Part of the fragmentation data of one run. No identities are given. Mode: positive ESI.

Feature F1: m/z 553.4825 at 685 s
(162.989 61),
(169.142 50),
(208.053 44),
(227.015 51),
(252.938 87),
(325.245 62),
(343.424 53),
(366.984 40),
(385.257 39),
(420.998 59),
(421.654 44),
(441.333 72),
(441.414 86),
(442.343 56),
(449.447 56),
(473.810 51),
(497.411 999),
(498.415 252),
(499.427 75),
(508.680 229),
(509.688 53),
(510.682 43),
(511.126 53),
(515.436 37),
(528.146 53),
(550.736 45),
(550.782 42),
(551.196 46),
(551.498 54),
(551.743 33),
(551.860 40)

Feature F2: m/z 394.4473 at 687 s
(134.092 999),
(158.960 678),
(226.955 459),
(254.915 413),
(284.193 436),
(308.235 517),
(322.248 666),
(323.262 850),
(324.256 551),
(342.759 608),
(350.798 413),
(353.091 459),
(380.854 471)

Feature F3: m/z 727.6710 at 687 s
(158.961 170),
(184.887 91),
(226.951 185),
(227.954 68),
(252.871 150),
(284.834 87),
(284.915 70),
(311.244 79),
(320.860 79),
(320.895 83),
(324.859 68),
(360.965 76),
(371.140 72),
(388.183 79),
(394.257 68),
(404.912 91),
(410.473 72),
(499.988 72),
(524.819 97),
(590.812 83),
(592.826 98),
(593.801 78),
(606.380 83),
(643.357 66),
(684.366 87),
(685.432 999),
(686.299 89),
(686.435 887),
(687.446 180),
(690.812 68),
(725.429 64),
(727.675 79)

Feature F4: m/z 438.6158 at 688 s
(84.050 999),
(171.001 662),
(186.220 567),
(226.942 689),
(233.016 689),
(235.129 634),
(242.279 540),
(261.747 689),
(294.146 634),
(296.009 716),
(297.267 662),
(306.886 810),
(314.164 553),
(315.155 770),
(320.867 634),
(334.343 567),
(339.186 580),
(342.195 580),
(363.373 634),
(371.152 932),
(372.102 621),
(383.031 540),
(387.998 567),
(391.314 594),
(394.241 540),
(409.119 580),
(421.142 689),
(431.171 540),
(436.465 702)

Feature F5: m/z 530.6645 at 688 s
(158.961 296),
(181.106 199),
(218.908 176),
(226.948 999),
(247.994 171),
(270.301 190),
(271.149 194),
(294.938 208),
(307.794 190),
(327.151 245),
(363.267 167),
(392.910 222),
(395.217 199),
(411.873 194),
(416.933 227),
(430.898 185),
(457.673 190),
(461.432 231),
(464.189 176),
(466.220 171),
(497.329 217),
(527.315 180),
(527.434 180),
(528.549 296)

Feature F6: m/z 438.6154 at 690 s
(158.960 999),
(173.077 490),
(226.948 579),
(231.946 449),
(242.286 490),
(252.887 470),
(253.884 559),
(267.815 419),
(268.092 470),
(272.154 509),
(286.315 410),
(301.173 849),
(304.890 609),
(314.247 509),
(315.146 949),
(321.757 410),
(332.978 509),
(336.839 480),
(359.958 569),
(368.741 480),
(372.158 429),
(375.313 599),
(387.945 509),
(393.240 410),
(402.250 439),
(410.475 410),
(434.001 410),
(436.448 449)

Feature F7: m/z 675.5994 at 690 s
(136.113 663),
(146.114 523),
(158.961 430),
(200.948 314),
(216.918 418),
(226.958 999),
(228.952 430),
(303.082 453),
(320.858 465),
(338.206 558),
(339.041 407),
(360.770 465),
(372.288 558),
(395.310 418),
(401.253 604),
(401.939 465),
(404.939 930),
(420.842 593),
(420.871 465),
(430.909 453),
(441.319 616),
(447.905 430),
(469.887 453),
(496.857 442),
(571.893 523),
(572.383 465),
(607.843 535),
(624.855 360),
(631.650 430),
(640.431 581),
(663.437 279),
(672.414 477),
(672.662 418),
(673.307 418),
(673.497 349)

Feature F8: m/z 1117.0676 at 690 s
(80.041 70),
(158.959 125),
(226.947 188),
(228.961 94),
(242.919 78),
(295.942 84),
(301.905 68),
(317.920 90),
(345.137 76),
(362.919 72),
(419.810 92),
(430.904 254),
(431.914 74),
(453.131 78),
(455.949 84),
(456.837 70),
(457.265 78),
(467.298 74),
(539.235 80),
(566.885 188),
(567.896 68),
(569.379 999),
(570.379 497),
(571.381 135),
(572.388 70),
(629.216 78),
(653.205 72),
(668.940 72),
(675.416 72),
(685.423 92),
(767.259 76),
(799.573 84),
(812.405 74),
(840.846 80),
(912.687 74),
(1045.910 72)

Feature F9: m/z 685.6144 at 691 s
(158.963 999),
(198.838 393),
(226.950 976),
(242.925 494),
(263.129 494),
(324.853 460),
(326.757 426),
(339.687 460),
(341.299 460),
(362.939 393),
(430.913 875),
(431.897 449),
(442.304 426),
(488.806 359),
(534.090 404),
(547.177 393),
(551.001 393),
(554.764 505),
(554.825 460),
(569.411 572),
(576.156 404),
(601.656 438),
(615.557 460),
(619.518 426),
(634.865 550),
(675.215 460),
(685.610 505)

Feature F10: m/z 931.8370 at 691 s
(158.962 168),
(159.113 114),
(168.084 127),
(226.949 323),
(230.926 114),
(320.865 181),
(362.942 165),
(380.936 142),
(385.237 127),
(388.365 117),
(422.866 112),
(441.290 147),
(446.205 112),
(449.026 114),
(456.844 150),
(493.256 170),
(533.218 130),
(548.235 122),
(565.277 999),
(566.288 724),
(567.288 252),
(591.253 297),
(592.261 150),
(593.269 735),
(594.281 226),
(607.255 249),
(608.257 109),
(625.313 132),
(635.256 125),
(652.218 135),
(653.293 336),
(655.285 117),
(841.601 119),
(844.572 224),
(845.585 259),
(845.647 163)

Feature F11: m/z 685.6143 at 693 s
(158.963 292),
(184.885 365),
(189.100 447),
(225.033 301),
(226.949 999),
(230.926 333),
(271.147 309),
(277.178 349),
(291.015 463),
(294.933 373),
(321.864 276),
(336.207 357),
(350.829 398),
(362.923 219),
(551.581 390),
(557.552 301),
(566.893 292),
(570.387 479),
(634.885 365),
(650.456 357),
(666.384 414),
(682.391 211),
(683.489 301),
(683.733 317)

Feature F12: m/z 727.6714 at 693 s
(158.960 71),
(207.197 76),
(217.111 83),
(226.956 123),
(251.007 66),
(252.874 71),
(282.231 67),
(320.859 89),
(321.240 62),
(336.926 62),
(337.848 67),
(357.146 69),
(362.926 79),
(386.876 62),
(388.848 59),
(388.879 69),
(402.841 64),
(415.397 74),
(454.895 71),
(456.914 73),
(465.213 76),
(472.899 62),
(524.817 61),
(585.442 83),
(592.797 91),
(637.762 76),
(641.376 64),
(647.186 96),
(685.436 999),
(685.879 78),
(686.433 710),
(687.445 130),
(687.700 61),
(725.484 71),
(725.591 86),
(725.760 61)

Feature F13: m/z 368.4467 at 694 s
(152.096 80),
(200.937 47),
(208.219 55),
(227.897 55),
(233.905 51),
(237.006 51),
(246.990 70),
(252.878 87),
(282.315 999),
(283.313 303),
(284.317 91),
(289.006 54),
(295.946 64),
(300.835 49),
(301.141 55),
(301.212 70),
(302.162 69),
(302.224 55),
(305.987 80),
(308.330 207),
(309.121 60),
(309.333 97),
(310.326 64),
(321.151 55),
(322.862 54),
(325.219 66),
(326.343 493),
(327.342 200),
(344.950 58),
(364.702 60),
(366.373 99),
(366.418 74)

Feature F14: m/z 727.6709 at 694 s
(109.100 77),
(158.960 104),
(190.129 75),
(200.948 68),
(216.918 96),
(220.093 68),
(226.946 81),
(252.871 72),
(292.954 79),
(298.919 74),
(307.255 77),
(320.860 190),
(329.245 81),
(352.898 72),
(359.962 106),
(385.187 70),
(391.218 79),
(490.856 89),
(520.581 77),
(524.831 85),
(556.243 81),
(562.376 89),
(566.926 92),
(592.810 136),
(624.882 70),
(660.782 74),
(661.801 74),
(671.781 74),
(685.435 999),
(686.437 539),
(687.450 155),
(687.513 75),
(688.431 143),
(704.658 89),
(723.506 72),
(724.620 75)

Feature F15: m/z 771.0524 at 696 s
(100.939 39),
(158.016 44),
(158.962 164),
(186.121 37),
(217.787 53),
(217.819 43),
(226.280 50),
(226.950 999),
(227.955 38),
(228.954 44),
(239.901 43),
(362.927 338),
(363.932 36),
(430.914 529),
(431.917 62),
(431.977 38),
(498.901 508),
(499.911 83),
(500.902 98),
(500.962 38),
(530.845 46),
(540.889 53),
(566.891 537),
(567.889 59),
(568.145 42),
(568.893 71),
(569.381 68),
(570.388 57),
(634.878 423),
(635.730 38),
(635.876 37),
(636.880 55),
(702.872 173),
(704.859 58),
(727.480 48),
(728.483 73)

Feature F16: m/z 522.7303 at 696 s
(124.859 424),
(162.938 424),
(184.887 368),
(213.790 339),
(226.947 500),
(230.933 386),
(232.900 330),
(250.941 339),
(252.871 349),
(270.307 415),
(284.299 358),
(320.859 405),
(330.849 584),
(330.901 396),
(388.854 584),
(389.838 415),
(417.295 386),
(448.042 405),
(458.909 358),
(480.512 339),
(481.347 386),
(498.826 377),
(508.541 339),
(520.326 386),
(520.445 405),
(520.587 999)

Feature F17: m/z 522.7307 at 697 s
(127.940 443),
(132.158 613),
(135.112 420),
(184.884 761),
(184.918 681),
(226.954 999),
(226.975 511),
(253.869 420),
(256.263 500),
(270.290 522),
(270.316 420),
(285.014 625),
(320.860 386),
(321.854 500),
(329.046 534),
(361.175 454),
(388.848 443),
(402.954 397),
(406.778 420),
(430.913 568),
(434.894 670),
(441.278 352),
(455.298 329),
(488.830 397),
(490.420 636),
(502.085 534),
(506.837 511),
(519.310 284),
(520.583 477)

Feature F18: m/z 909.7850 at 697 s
(158.959 310),
(200.947 100),
(216.924 84),
(226.951 999),
(228.953 95),
(362.924 332),
(430.909 419),
(459.215 93),
(494.564 517),
(495.568 127),
(535.217 122),
(537.221 121),
(539.260 239),
(540.260 122),
(553.222 81),
(556.248 131),
(566.252 138),
(567.235 114),
(569.380 134),
(582.219 102),
(609.268 83),
(611.230 145),
(614.266 103),
(626.257 138),
(628.272 127),
(629.236 126),
(633.251 90),
(634.875 282),
(702.865 241),
(770.848 313),
(772.882 102),
(867.241 98),
(905.573 212),
(906.568 239),
(906.842 143),
(907.555 114)

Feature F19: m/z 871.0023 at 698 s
(158.963 225),
(158.979 97),
(160.972 96),
(226.951 999),
(227.948 78),
(263.249 73),
(270.974 71),
(320.862 66),
(324.911 69),
(326.873 74),
(329.006 71),
(362.923 122),
(399.820 69),
(430.916 144),
(431.915 126),
(447.905 69),
(455.147 66),
(455.304 69),
(488.773 69),
(488.812 74),
(498.901 175),
(518.975 71),
(566.880 69),
(569.378 99),
(591.261 92),
(593.268 89),
(629.238 78),
(634.875 94),
(734.836 69),
(737.179 69),
(750.527 71),
(760.720 66),
(760.835 66),
(830.284 62),
(838.851 71),
(842.822 87)

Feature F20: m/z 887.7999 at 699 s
(202.824 111),
(226.948 293),
(227.963 109),
(265.255 131),
(379.917 107),
(430.907 111),
(465.232 98),
(466.534 225),
(467.535 158),
(476.220 161),
(481.492 107),
(530.240 116),
(531.234 233),
(537.243 118),
(547.238 178),
(548.239 229),
(549.251 161),
(550.247 195),
(559.232 152),
(578.248 141),
(582.294 103),
(591.261 999),
(592.260 383),
(606.240 244),
(607.252 697),
(608.257 310),
(609.263 407),
(610.280 107),
(610.290 163),
(611.273 165),
(615.559 103),
(651.880 124),
(770.883 107),
(869.551 246),
(870.559 203),
(885.555 625)

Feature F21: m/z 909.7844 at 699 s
(158.963 164),
(218.925 86),
(226.950 999),
(230.990 73),
(294.936 93),
(362.926 177),
(430.910 110),
(494.564 493),
(495.569 163),
(499.898 83),
(537.225 202),
(555.236 201),
(566.241 93),
(566.896 116),
(567.246 108),
(569.381 84),
(581.234 192),
(582.211 81),
(587.263 131),
(608.280 77),
(611.224 92),
(612.236 92),
(613.240 100),
(614.259 105),
(626.267 124),
(627.264 156),
(629.246 129),
(631.262 145),
(632.251 215),
(633.246 77),
(634.879 228),
(702.854 170),
(770.851 400),
(904.575 95),
(905.575 150),
(907.543 205)

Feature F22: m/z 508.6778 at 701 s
(104.141 387),
(158.969 548),
(226.944 623),
(256.269 419),
(270.316 655),
(284.293 655),
(306.899 408),
(317.796 473),
(324.269 440),
(371.165 408),
(377.213 430),
(393.340 344),
(395.355 451),
(439.147 505),
(441.298 999),
(442.303 730),
(453.772 430),
(464.922 451),
(466.305 440),
(471.792 419),
(505.815 408)

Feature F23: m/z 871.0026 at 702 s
(153.096 124),
(158.101 75),
(158.959 136),
(226.949 999),
(252.136 73),
(271.055 79),
(278.887 75),
(280.241 70),
(294.933 117),
(319.227 79),
(321.946 77),
(325.114 73),
(352.912 87),
(362.921 73),
(364.921 150),
(430.907 274),
(453.533 82),
(455.315 70),
(465.255 73),
(498.894 206),
(502.870 77),
(534.260 73),
(556.795 87),
(558.849 105),
(566.885 353),
(592.265 72),
(592.789 77),
(634.870 107),
(660.797 79),
(702.863 141),
(705.184 86),
(804.261 87),
(804.832 80),
(834.317 79),
(867.576 138),
(868.469 79)

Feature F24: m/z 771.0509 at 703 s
(90.975 71),
(131.043 64),
(145.101 64),
(158.963 273),
(159.967 67),
(173.041 100),
(226.949 999),
(227.954 146),
(227.977 61),
(228.946 71),
(250.859 77),
(252.883 71),
(263.119 64),
(301.201 61),
(362.929 293),
(366.924 59),
(369.200 66),
(430.915 451),
(430.996 89),
(431.910 72),
(436.896 63),
(456.829 63),
(475.174 66),
(498.902 486),
(527.849 59),
(558.182 61),
(566.887 229),
(568.884 64),
(569.380 94),
(634.873 202),
(636.875 74),
(700.441 61),
(702.868 140),
(727.473 117),
(728.480 143),
(729.495 72)

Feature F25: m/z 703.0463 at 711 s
(119.083 51),
(158.962 357),
(226.949 999),
(227.955 57),
(242.915 55),
(281.158 49),
(294.940 140),
(305.119 58),
(315.893 59),
(329.233 51),
(343.014 63),
(345.161 71),
(362.926 294),
(379.167 53),
(396.855 51),
(404.916 80),
(430.702 64),
(430.785 60),
(430.913 859),
(431.909 89),
(462.855 54),
(480.555 58),
(494.551 57),
(498.148 69),
(498.899 370),
(499.902 53),
(566.886 185),
(569.370 80),
(569.833 50),
(634.871 114),
(685.425 51),
(699.491 112),
(699.991 91),
(700.521 105),
(701.009 64),
(701.407 57)

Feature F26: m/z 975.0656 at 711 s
(158.960 138),
(160.152 89),
(226.949 999),
(227.962 73),
(247.118 87),
(294.936 176),
(329.236 89),
(362.919 254),
(415.344 75),
(430.908 348),
(537.228 150),
(567.879 97),
(586.270 82),
(593.202 128),
(594.223 99),
(632.252 95),
(634.868 200),
(663.190 131),
(684.795 80),
(702.862 377),
(704.867 80),
(714.314 84),
(728.497 82),
(759.855 75),
(770.845 162),
(838.830 213),
(839.854 90),
(841.692 75),
(871.516 114),
(906.841 130),
(909.542 102),
(912.560 84),
(931.545 148),
(932.540 109),
(933.552 78),
(973.516 90)

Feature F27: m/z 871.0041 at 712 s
(158.962 165),
(226.948 999),
(227.949 79),
(249.140 113),
(263.119 81),
(271.032 77),
(294.922 104),
(294.945 81),
(319.223 94),
(352.904 83),
(362.919 108),
(430.913 284),
(432.911 115),
(442.303 96),
(452.508 198),
(457.275 92),
(474.883 79),
(499.895 90),
(542.948 96),
(566.871 125),
(591.259 79),
(593.284 102),
(595.229 83),
(634.867 169),
(635.866 81),
(691.813 88),
(692.867 83),
(702.867 175),
(778.463 96),
(787.703 79),
(799.691 79),
(825.362 92),
(829.942 81),
(838.842 161),
(867.569 171),
(868.570 96)

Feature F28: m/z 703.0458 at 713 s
(159.002 415),
(177.024 91),
(225.089 81),
(227.006 999),
(230.143 59),
(295.007 51),
(295.177 59),
(297.096 54),
(363.013 320),
(364.017 78),
(365.024 60),
(366.025 69),
(367.050 69),
(369.372 71),
(390.217 53),
(419.405 53),
(423.844 68),
(430.686 53),
(431.019 952),
(432.023 143),
(433.011 72),
(433.089 85),
(499.024 204),
(567.023 170),
(567.086 57),
(567.166 53),
(568.041 115),
(568.992 56),
(569.520 77),
(572.692 63),
(635.036 86),
(699.663 122),
(700.181 50),
(700.832 57),
(701.080 59),
(703.053 83)

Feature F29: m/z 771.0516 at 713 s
(159.001 146),
(208.946 69),
(227.005 999),
(230.986 49),
(295.013 50),
(298.896 59),
(320.967 49),
(363.014 140),
(364.018 65),
(364.074 58),
(378.444 48),
(431.018 307),
(432.034 60),
(499.025 401),
(499.073 50),
(503.512 55),
(508.689 55),
(511.553 61),
(567.024 345),
(567.133 58),
(568.025 95),
(569.508 48),
(628.210 51),
(634.402 49),
(635.034 184),
(637.054 49),
(647.950 62),
(685.367 60),
(693.982 54),
(699.768 53),
(703.038 100),
(703.100 54),
(727.671 108),
(729.657 80),
(767.290 59),
(768.896 72)

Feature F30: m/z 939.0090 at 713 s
(158.999 181),
(160.011 90),
(175.937 80),
(216.969 92),
(226.932 94),
(227.007 999),
(277.244 90),
(331.388 112),
(350.969 86),
(367.336 80),
(400.348 88),
(420.980 86),
(431.020 257),
(490.007 86),
(523.726 139),
(538.376 114),
(555.372 326),
(557.003 86),
(567.023 137),
(567.441 108),
(584.399 92),
(613.389 120),
(635.037 80),
(643.398 96),
(647.469 94),
(649.877 94),
(659.450 80),
(661.418 100),
(663.466 82),
(663.525 102),
(665.005 82),
(771.022 120),
(771.054 151),
(848.065 80),
(879.580 110),
(935.395 92)

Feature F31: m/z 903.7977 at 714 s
(227.006 293),
(363.018 59),
(431.021 63),
(492.367 40),
(494.390 37),
(503.367 165),
(504.367 61),
(505.379 51),
(520.374 39),
(521.385 76),
(537.369 207),
(538.390 246),
(539.395 98),
(540.389 45),
(555.371 184),
(556.381 38),
(565.385 343),
(566.384 170),
(581.363 121),
(581.415 90),
(587.405 106),
(606.402 46),
(607.405 206),
(608.408 85),
(613.393 125),
(623.441 49),
(625.419 400),
(626.425 169),
(627.425 43),
(629.397 64),
(631.408 361),
(635.027 76),
(703.037 103),
(771.038 70),
(885.777 89),
(903.787 999)

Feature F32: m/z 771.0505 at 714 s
(109.111 53),
(133.133 56),
(135.032 50),
(142.847 52),
(159.002 438),
(171.162 79),
(178.965 52),
(227.006 999),
(229.017 52),
(295.014 62),
(353.177 54),
(358.916 56),
(363.015 181),
(431.020 464),
(433.028 53),
(435.019 57),
(455.277 48),
(499.023 433),
(500.028 48),
(501.010 53),
(501.042 75),
(517.047 52),
(567.033 348),
(610.630 57),
(611.638 59),
(635.033 102),
(702.753 59),
(703.033 54),
(703.083 58),
(704.722 49),
(727.658 81),
(728.654 162),
(729.132 59),
(730.650 58),
(736.801 57),
(771.044 81)

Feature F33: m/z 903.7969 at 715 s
(158.962 190),
(226.950 843),
(362.927 355),
(430.913 322),
(498.898 193),
(503.245 458),
(520.247 227),
(521.253 309),
(537.231 745),
(538.255 894),
(539.257 277),
(555.233 279),
(557.217 164),
(565.242 999),
(566.245 238),
(566.895 256),
(581.215 305),
(581.275 237),
(587.263 279),
(606.248 270),
(606.288 172),
(607.248 678),
(608.251 317),
(613.242 272),
(624.271 157),
(625.266 913),
(626.269 474),
(629.234 181),
(631.250 741),
(634.878 409),
(702.866 476),
(770.848 363),
(838.846 245),
(885.551 248),
(886.562 163),
(901.578 248)

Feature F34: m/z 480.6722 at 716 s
(204.175 226),
(217.133 277),
(256.262 251),
(270.307 239),
(270.330 258),
(272.849 383),
(298.352 270),
(441.292 999),
(442.302 446),
(442.389 226),
(478.553 239)

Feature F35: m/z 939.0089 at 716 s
(84.925 86),
(158.961 102),
(218.913 80),
(226.949 999),
(262.069 82),
(294.935 90),
(317.116 108),
(320.852 90),
(362.925 454),
(430.912 216),
(499.898 82),
(514.836 98),
(522.595 198),
(530.831 88),
(537.228 102),
(538.238 86),
(566.285 128),
(566.892 140),
(566.951 80),
(568.305 100),
(569.387 130),
(569.893 80),
(570.392 80),
(605.277 82),
(613.221 102),
(634.883 218),
(658.320 82),
(662.227 86),
(692.382 98),
(702.869 306),
(770.854 252),
(828.720 86),
(838.783 84),
(838.857 86),
(872.432 84),
(872.843 104)

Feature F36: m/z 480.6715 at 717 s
(175.955 277),
(198.971 270),
(231.193 302),
(256.257 496),
(256.298 245),
(257.303 220),
(343.234 226),
(346.076 320),
(381.323 320),
(396.961 233),
(441.292 999),
(441.825 220),
(442.300 597),
(446.288 339),
(464.519 302),
(476.328 226)

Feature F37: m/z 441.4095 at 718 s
(226.942 148),
(286.317 134),
(305.901 158),
(316.157 131),
(402.224 155),
(438.501 999),
(439.506 919)

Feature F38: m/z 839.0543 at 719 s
(96.872 51),
(158.963 103),
(174.929 50),
(221.051 56),
(226.951 999),
(227.951 51),
(231.990 44),
(267.032 46),
(276.948 77),
(291.194 49),
(294.939 75),
(295.000 52),
(362.926 149),
(430.913 295),
(431.911 56),
(432.913 51),
(433.017 56),
(437.177 45),
(447.917 45),
(493.370 46),
(498.900 131),
(498.947 58),
(499.899 85),
(512.833 49),
(564.282 50),
(566.883 147),
(566.971 52),
(567.896 51),
(568.886 45),
(568.963 58),
(634.874 263),
(635.880 51),
(640.856 45),
(702.866 252),
(704.879 65),
(770.854 88)

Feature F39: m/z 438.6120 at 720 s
(106.946 679),
(131.013 592),
(132.897 555),
(158.960 679),
(174.957 506),
(207.060 506),
(214.255 604),
(219.924 481),
(226.955 815),
(242.283 432),
(263.213 481),
(281.763 432),
(295.960 555),
(298.843 456),
(301.177 999),
(302.186 604),
(320.852 432),
(320.905 444),
(334.306 506),
(336.872 506),
(339.882 531),
(349.273 456),
(371.174 777),
(372.977 456),
(374.181 715),
(375.114 642),
(377.989 481),
(378.909 555),
(386.959 432),
(395.977 518),
(421.350 481),
(430.832 629),
(436.280 469),
(436.490 580),
(436.721 518),
(436.827 580)

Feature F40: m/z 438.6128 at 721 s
(242.296 999),
(243.290 709),
(252.747 677),
(271.163 596),
(279.232 629),
(298.319 902),
(315.149 483),
(347.118 564),
(371.171 419),
(390.061 725),
(421.692 854),
(431.409 564),
(434.519 902)

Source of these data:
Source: Cyanobacteria
MS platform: maXis
Preparation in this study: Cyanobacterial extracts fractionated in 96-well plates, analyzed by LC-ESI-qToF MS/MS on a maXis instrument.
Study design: A library of chromatographic fractions from cyanobacteria collections was profiled by LC-MS/MS for molecular networking and natural product discovery. Runs are plate-well fractions plus DMSO and solvent blanks; no treatment comparison is designed.
Method: LC-ESI-qToF MS/MS, maXis
Data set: Cyanobacteria
